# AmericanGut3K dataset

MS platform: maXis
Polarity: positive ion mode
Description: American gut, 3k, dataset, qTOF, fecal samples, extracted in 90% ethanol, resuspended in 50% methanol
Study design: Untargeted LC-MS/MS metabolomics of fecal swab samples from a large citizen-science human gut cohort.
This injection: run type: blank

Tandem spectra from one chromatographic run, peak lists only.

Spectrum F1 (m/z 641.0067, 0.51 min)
{641.0010, 100}
{602.0163, 98}
{521.9922, 47}
{309.9495, 46}
{637.9730, 27}
{253.1127, 26}
{291.9428, 25}
{249.9619, 25}
{353.9470, 23}
{229.9136, 22}
{254.9087, 22}
{458.8311, 22}
{268.9799, 21}
{328.9904, 21}

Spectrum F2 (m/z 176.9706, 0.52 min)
{176.9684, 100}
{119.0497, 64}
{84.9591, 48}
{140.9591, 42}
{102.9693, 38}
{153.9534, 35}
{162.0048, 27}
{167.0260, 27}

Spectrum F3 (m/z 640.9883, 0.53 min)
{602.0173, 100}
{616.2410, 33}
{475.9931, 23}
{215.9867, 22}
{619.9565, 21}
{634.0197, 21}
{290.9467, 21}
{316.9362, 19}
{354.8427, 19}
{519.0009, 19}
{384.2665, 17}
{429.9763, 17}
{494.8385, 17}
{543.9756, 17}

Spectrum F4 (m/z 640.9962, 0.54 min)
{641.0041, 100}
{602.0273, 65}
{582.0060, 32}
{582.2691, 29}
{460.9830, 25}
{352.0289, 24}
{328.9870, 18}
{357.2483, 18}
{256.9534, 17}
{333.0000, 16}
{553.9164, 16}
{597.4807, 16}
{127.9933, 16}
{604.0377, 16}

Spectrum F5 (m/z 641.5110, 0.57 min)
{602.0237, 100}
{597.9730, 40}
{393.9671, 24}
{603.0211, 24}
{294.9393, 22}
{359.9721, 21}
{285.9428, 19}
{266.0900, 19}
{313.0227, 19}
{619.9625, 19}
{633.1054, 18}
{185.9488, 17}
{540.0051, 16}
{582.0262, 16}

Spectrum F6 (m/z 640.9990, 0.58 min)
{641.0040, 100}
{602.0153, 73}
{562.0102, 48}
{582.0166, 31}
{375.9781, 21}
{310.9338, 19}
{316.9476, 19}
{250.9658, 18}
{458.0853, 18}
{336.8851, 16}
{435.9724, 16}
{540.0029, 15}
{580.7180, 15}
{331.2101, 15}

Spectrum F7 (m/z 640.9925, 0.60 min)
{602.0234, 100}
{203.2150, 34}
{582.0333, 33}
{557.9528, 31}
{494.0486, 26}
{562.0132, 26}
{371.9835, 26}
{271.9327, 24}
{247.9272, 23}
{456.0040, 22}
{271.9148, 20}
{265.1235, 19}
{352.9467, 19}
{521.9959, 19}

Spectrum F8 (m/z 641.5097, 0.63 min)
{602.0175, 100}
{455.9876, 33}
{373.9627, 30}
{371.9710, 29}
{388.8401, 27}
{569.1378, 23}
{162.9151, 23}
{204.9667, 23}
{605.8744, 23}
{319.7399, 22}
{603.0224, 19}
{323.0674, 18}
{459.1740, 18}
{458.1149, 17}

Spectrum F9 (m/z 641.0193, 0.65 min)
{602.0254, 100}
{603.0266, 27}
{582.0171, 24}
{517.9893, 21}
{562.0079, 20}
{453.0802, 20}
{497.5088, 18}
{344.7970, 17}
{471.9372, 16}
{620.0153, 15}
{521.9963, 15}
{538.0237, 14}
{396.0247, 14}
{353.7620, 13}

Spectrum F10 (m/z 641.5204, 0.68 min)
{602.0187, 100}
{393.9737, 58}
{233.0001, 47}
{269.9278, 47}
{163.9462, 45}
{598.7892, 44}
{455.9995, 41}
{538.0109, 39}
{250.9773, 38}
{310.9893, 38}
{247.9384, 36}
{300.9151, 35}
{328.6824, 33}
{482.7625, 33}

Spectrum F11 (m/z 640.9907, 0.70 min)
{641.0001, 100}
{602.0247, 50}
{603.0317, 26}
{263.1737, 20}
{562.0123, 18}
{77.9875, 18}
{541.0172, 15}
{631.0010, 14}
{575.9324, 12}
{167.9917, 11}
{438.7705, 9}
{455.9749, 9}
{508.7365, 9}
{617.8850, 9}

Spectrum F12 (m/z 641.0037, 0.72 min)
{641.0029, 100}
{602.0252, 75}
{611.3550, 17}
{289.9565, 16}
{543.0079, 16}
{292.8755, 14}
{287.9483, 13}
{455.9816, 12}
{438.9833, 11}
{138.0165, 11}
{412.3920, 11}
{217.9962, 10}
{350.9656, 10}
{542.0068, 10}

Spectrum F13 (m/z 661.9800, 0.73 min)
{659.9823, 100}
{622.0211, 16}
{547.7849, 10}
{524.4636, 8}
{579.9279, 8}
{424.9574, 7}
{658.6121, 7}
{660.0461, 7}
{530.7758, 6}
{354.9545, 6}
{446.8593, 6}
{621.9467, 6}
{599.1029, 6}
{519.9908, 5}

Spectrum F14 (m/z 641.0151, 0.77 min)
{602.0247, 100}
{168.9277, 56}
{171.9535, 55}
{577.9628, 53}
{226.9754, 52}
{341.2396, 52}
{228.9740, 45}
{269.9375, 44}
{214.9274, 42}
{576.8508, 42}
{245.9346, 39}
{498.2406, 39}
{521.7191, 36}
{319.8449, 35}

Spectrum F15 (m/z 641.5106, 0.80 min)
{602.0205, 100}
{641.5059, 22}
{275.9133, 16}
{188.0073, 15}
{451.1073, 15}
{539.8466, 15}
{385.9303, 14}
{639.0209, 14}
{375.9633, 13}
{622.3309, 12}
{511.5422, 12}
{331.9648, 11}
{527.8391, 11}
{603.0334, 11}

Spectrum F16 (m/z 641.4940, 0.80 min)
{602.0273, 100}
{518.0020, 30}
{118.9998, 25}
{497.9958, 23}
{186.9750, 22}
{310.9370, 22}
{246.9277, 20}
{603.0087, 20}
{615.0608, 18}
{487.8857, 18}
{248.0809, 17}
{601.8382, 16}
{207.9847, 16}
{248.9685, 16}

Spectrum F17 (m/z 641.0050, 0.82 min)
{602.0261, 100}
{641.0026, 63}
{582.0173, 53}
{371.9667, 32}
{316.9520, 29}
{332.0473, 27}
{386.0029, 27}
{331.9669, 26}
{448.9462, 24}
{562.0030, 24}
{246.9262, 23}
{523.0757, 21}
{530.8522, 21}
{579.7525, 21}

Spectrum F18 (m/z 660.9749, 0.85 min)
{565.1880, 100}
{404.9095, 91}
{477.9984, 91}
{234.9663, 82}
{323.1648, 79}
{339.9750, 79}
{194.9765, 67}
{262.8812, 67}
{333.9486, 67}
{561.7353, 64}
{617.0790, 64}
{480.9721, 55}
{376.8432, 52}
{540.7308, 48}

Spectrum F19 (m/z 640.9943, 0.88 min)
{602.0280, 100}
{246.9161, 33}
{340.9462, 25}
{463.1174, 25}
{582.0157, 25}
{360.2473, 21}
{570.2214, 21}
{454.7690, 20}
{248.9122, 19}
{188.0078, 19}
{227.9936, 19}
{453.9979, 19}
{431.6807, 18}
{457.9687, 17}

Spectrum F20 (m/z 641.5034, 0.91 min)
{602.0259, 100}
{601.9806, 64}
{244.9196, 54}
{639.8218, 43}
{332.9405, 36}
{609.4341, 36}
{285.9417, 34}
{183.9503, 31}
{265.9597, 31}
{573.7834, 31}
{593.4481, 31}
{562.0190, 30}
{582.0078, 30}
{384.8629, 28}

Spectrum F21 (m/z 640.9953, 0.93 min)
{602.0214, 100}
{640.9992, 95}
{571.9623, 24}
{330.9113, 21}
{286.9304, 21}
{331.9487, 20}
{393.9465, 20}
{502.0075, 19}
{569.4982, 19}
{556.7203, 17}
{564.8132, 17}
{615.6868, 17}
{582.0252, 16}
{353.9587, 15}

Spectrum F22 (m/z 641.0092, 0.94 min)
{641.0005, 100}
{518.0043, 36}
{601.9983, 36}
{240.9522, 25}
{445.1582, 25}
{603.2562, 24}
{385.2372, 22}
{582.0165, 21}
{540.6370, 20}
{90.0516, 19}
{344.8843, 19}
{637.4359, 19}
{206.0134, 19}
{291.9380, 19}

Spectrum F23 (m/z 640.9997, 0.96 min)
{641.0038, 100}
{602.0144, 44}
{226.9185, 18}
{502.7250, 14}
{562.0125, 14}
{329.9579, 14}
{334.9123, 14}
{238.8948, 13}
{326.9723, 13}
{147.9517, 12}
{512.7062, 11}
{631.0127, 10}
{394.8117, 10}
{455.9821, 10}

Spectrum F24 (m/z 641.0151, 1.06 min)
{641.0071, 100}
{602.0225, 50}
{332.9430, 29}
{582.0069, 20}
{487.7212, 20}
{540.0154, 20}
{516.9821, 18}
{635.9741, 18}
{348.8721, 17}
{413.9692, 17}
{170.9688, 16}
{309.9592, 16}
{582.9254, 16}
{290.9335, 15}

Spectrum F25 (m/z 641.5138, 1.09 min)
{602.0231, 100}
{185.0995, 18}
{582.0114, 16}
{603.0315, 16}
{311.9364, 16}
{308.0046, 15}
{567.0640, 14}
{249.9899, 12}
{562.0242, 12}
{582.0464, 12}
{369.7460, 11}
{229.1019, 11}
{418.7792, 11}
{431.4280, 11}

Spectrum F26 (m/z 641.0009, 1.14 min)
{640.9948, 100}
{602.0303, 38}
{393.9673, 37}
{274.9357, 32}
{442.2686, 31}
{475.9934, 31}
{601.0915, 29}
{580.8548, 28}
{526.8454, 27}
{520.0015, 26}
{569.8350, 26}
{353.9807, 24}
{311.9396, 23}
{265.8125, 22}

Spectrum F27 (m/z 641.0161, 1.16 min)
{602.0257, 100}
{641.0111, 99}
{540.0005, 33}
{581.9945, 29}
{328.9914, 26}
{409.8752, 26}
{603.0568, 25}
{603.0226, 22}
{268.9272, 21}
{252.9375, 20}
{435.9640, 19}
{375.9744, 17}
{627.1992, 17}
{226.8870, 16}

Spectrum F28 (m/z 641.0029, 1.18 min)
{602.0156, 100}
{482.5329, 58}
{456.9984, 54}
{435.9771, 49}
{442.7457, 49}
{288.9243, 47}
{638.1719, 46}
{229.9922, 44}
{306.9393, 44}
{433.9787, 44}
{290.9260, 42}
{350.2540, 42}
{597.9680, 40}
{265.9374, 39}

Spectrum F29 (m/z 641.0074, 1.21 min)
{602.0231, 100}
{603.0181, 52}
{597.9732, 45}
{582.0284, 37}
{622.0152, 37}
{562.0138, 33}
{637.9685, 33}
{542.0052, 26}
{598.9689, 24}
{436.9400, 22}
{459.9807, 22}
{274.9338, 20}
{614.0176, 20}
{435.9591, 20}

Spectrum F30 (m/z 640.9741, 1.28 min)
{602.0256, 100}
{313.2166, 27}
{599.9630, 27}
{597.9477, 24}
{322.8056, 23}
{290.9323, 22}
{251.9370, 20}
{204.9759, 19}
{570.4291, 18}
{622.0349, 18}
{290.0150, 17}
{360.8362, 17}
{582.0045, 16}
{380.9012, 16}
